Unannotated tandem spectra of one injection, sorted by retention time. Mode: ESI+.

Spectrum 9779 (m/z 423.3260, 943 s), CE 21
MAIN PEAKS [>10%]: 423.325
OTHER PEAKS [<10%]: 325.219, 245.002, 128.049, 262.098, 402.931

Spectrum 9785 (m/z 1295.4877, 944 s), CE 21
MAIN PEAKS [>10%]: 1029.823, 692.526, 654.093, 175.810, 347.325

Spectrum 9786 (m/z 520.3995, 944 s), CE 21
MAIN PEAKS [>10%]: 89.060, 170.796, 102.128, 65.883, 130.883

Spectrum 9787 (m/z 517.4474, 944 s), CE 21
MAIN PEAKS [>10%]: 233.978, 189.819, 70.034

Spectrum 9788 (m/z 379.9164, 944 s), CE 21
MAIN PEAKS [>10%]: 107.967, 135.207, 125.262, 195.177, 76.429, 60.750, 53.479, 113.168, 50.746, 316.653, 109.644, 280.909, 70.598

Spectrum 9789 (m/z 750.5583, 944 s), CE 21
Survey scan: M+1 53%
MAIN PEAKS [>10%]: 88.112, 89.115, 642.040, 128.894, 567.981, 616.643

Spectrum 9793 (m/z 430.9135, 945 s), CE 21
MAIN PEAKS [>10%]: 158.964, 430.913, 64.977, 60.081
OTHER PEAKS [<10%]: 329.317, 208.953

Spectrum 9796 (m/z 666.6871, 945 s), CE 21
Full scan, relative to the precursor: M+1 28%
MAIN PEAKS [>10%]: 102.128, 666.686, 565.565
OTHER PEAKS [<10%]: 87.920, 217.131

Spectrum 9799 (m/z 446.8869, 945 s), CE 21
MAIN PEAKS [>10%]: 149.023, 135.074, 251.766, 151.085, 63.049, 270.107, 280.692

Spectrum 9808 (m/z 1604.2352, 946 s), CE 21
MAIN PEAKS [>10%]: 559.028, 932.764, 306.060, 468.954, 1264.847, 1302.766, 343.339, 999.561, 324.548, 934.896, 515.428, 622.001

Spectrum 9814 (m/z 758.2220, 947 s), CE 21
MAIN PEAKS [>10%]: 758.221, 299.061, 281.051, 429.088, 359.029, 415.037, 355.070
OTHER PEAKS [<10%]: 503.108, 221.084, 341.018, 149.045, 239.095, 167.055, 225.043, 648.080, 693.200, 205.773, 293.811, 521.339, 109.033, 202.925, 224.032, 291.136

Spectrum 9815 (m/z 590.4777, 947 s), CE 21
MAIN PEAKS [>10%]: 102.128, 529.632, 181.784, 144.872

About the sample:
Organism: Homo sapiens; human cytomegalovirus
Instrument: Thermo Orbitrap Exploris 240
Study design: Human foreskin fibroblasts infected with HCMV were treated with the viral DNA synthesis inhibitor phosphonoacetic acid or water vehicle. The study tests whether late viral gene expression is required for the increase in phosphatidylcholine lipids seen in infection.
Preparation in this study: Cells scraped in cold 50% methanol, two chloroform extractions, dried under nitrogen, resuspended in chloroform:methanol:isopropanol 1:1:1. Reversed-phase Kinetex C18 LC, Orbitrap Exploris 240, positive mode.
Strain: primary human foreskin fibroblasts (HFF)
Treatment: HCMV infection with vehicle (water)
Material: cultured primary fibroblast cells
Method: positive mode, reversed phase C18
Time: 72 hours post infection
Study: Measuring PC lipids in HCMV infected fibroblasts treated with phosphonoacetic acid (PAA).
